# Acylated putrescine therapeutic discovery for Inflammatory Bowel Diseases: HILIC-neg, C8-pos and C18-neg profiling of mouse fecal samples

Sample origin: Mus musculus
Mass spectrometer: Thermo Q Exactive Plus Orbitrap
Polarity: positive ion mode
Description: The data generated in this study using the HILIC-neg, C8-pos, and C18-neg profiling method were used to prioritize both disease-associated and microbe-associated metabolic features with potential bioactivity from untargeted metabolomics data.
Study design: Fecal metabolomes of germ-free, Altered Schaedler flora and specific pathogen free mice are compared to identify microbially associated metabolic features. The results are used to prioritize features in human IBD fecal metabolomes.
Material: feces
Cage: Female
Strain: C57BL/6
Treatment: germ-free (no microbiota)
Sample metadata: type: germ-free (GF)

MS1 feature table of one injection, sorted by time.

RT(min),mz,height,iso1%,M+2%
7.19,692.843,8.5e5,66,-
7.19,678.502,6.5e5,-,-
7.19,615.697,3.4e5,-,-
7.19,638.466,2.7e5,32,-
7.19,523.890,2.6e5,76,-
7.19,537.313,2.4e5,43,-
7.20,869.650,4.9e5,-,-
7.21,677.833,9.3e5,109,-
7.21,458.401,2.9e5,-,-
7.21,513.134,2.7e5,-,-
7.21,799.908,2.2e5,134,-
7.21,692.509,7.0e5,-,-
7.21,604.691,4.0e5,-,-
7.22,868.646,9.4e5,-,-
7.22,585.778,9.3e5,-,-
7.22,551.425,8.9e5,41,-
7.22,397.368,5.2e5,36,-
7.22,288.922,3.6e5,-,-
7.22,604.941,3.0e5,-,-
7.22,397.347,1.1e6,-,-
7.22,770.557,4.0e5,-,-
7.22,593.935,3.4e5,-,-
7.22,785.233,3.3e5,117,-
7.24,397.383,4.3e5,38,-
7.24,770.892,3.9e5,-,-
7.24,582.426,3.7e5,91,-
7.24,593.434,3.5e5,-,-
7.24,398.350,3.3e5,-,-
7.24,678.836,3.1e5,-,-
7.24,564.462,2.9e5,39,-
7.24,569.415,3.1e5,56,-
7.24,785.902,2.7e5,-,-
7.25,663.158,1.1e6,106,-
7.26,664.161,3.0e5,-,-
7.26,582.677,4.4e5,-,-
7.26,571.420,3.8e5,-,-
7.26,771.226,3.5e5,-,-
7.26,648.817,1.2e6,11,-
7.26,593.684,3.9e5,-,-
7.27,755.882,4.5e5,112,-
7.27,963.706,2.4e5,-,-
7.28,599.446,1.2e6,-,-
7.28,727.200,5.6e5,-,-
7.28,560.414,3.7e5,-,-
7.28,942.195,3.3e5,67,-
7.28,742.209,2.7e5,-,-
7.28,648.482,1.2e6,32,-
7.28,649.151,7.7e5,-,-
7.28,741.206,5.9e5,102,-
7.29,560.664,4.0e5,-,-
7.29,653.454,3.4e5,-,-
7.29,682.447,2.9e5,-,-
7.29,964.208,2.8e5,30,-
7.29,652.221,2.5e5,48,-
7.30,447.347,1.1e6,32,-
7.30,469.330,5.0e5,34,-
7.30,687.164,2.3e5,-,-
7.30,630.459,3.1e5,15,-
7.30,941.694,2.9e5,-,-
7.30,641.214,2.8e5,62,-
7.31,619.800,7.7e5,-,-
7.31,571.671,4.5e5,-,-
7.31,560.915,3.2e5,-,-
7.31,571.922,3.2e5,-,-
7.31,727.534,2.6e5,-,-
7.31,633.807,1.3e6,114,-
7.31,549.909,3.4e5,-,-
7.32,726.531,6.6e5,118,-
7.32,741.875,4.4e5,-,-
7.32,549.658,4.4e5,-,-
7.32,630.208,3.2e5,-,-
7.32,629.957,2.8e5,-,-
7.32,672.489,2.3e5,105,-
7.32,409.346,1.1e6,30,-
7.33,619.467,1.2e6,11,-
7.33,920.683,2.3e5,57,-
7.33,549.408,4.6e5,-,-
7.34,619.131,1.2e6,28,-
7.34,538.651,4.4e5,-,-
7.34,646.426,4.3e5,46,-
7.34,919.680,3.7e5,113,-
7.34,619.201,3.7e5,49,-
7.34,618.950,3.3e5,-,-
7.34,538.902,3.2e5,-,-
7.35,897.668,9.4e5,97,-
7.35,711.856,8.1e5,108,-
7.35,608.444,3.4e5,-,-
7.36,697.515,1.1e6,-,-
7.36,898.671,4.7e5,20,-
7.36,608.194,4.3e5,-,-
7.36,538.400,3.4e5,-,-
7.36,402.349,3.0e5,-,-
7.36,527.895,2.8e5,-,-
7.38,605.125,1.2e6,-,-
7.38,596.937,3.8e5,26,-
7.38,607.943,3.8e5,-,-
7.38,697.180,9.7e5,39,-
7.38,605.459,5.6e5,-,-
7.38,585.930,4.1e5,-,-
7.38,527.645,3.7e5,35,-
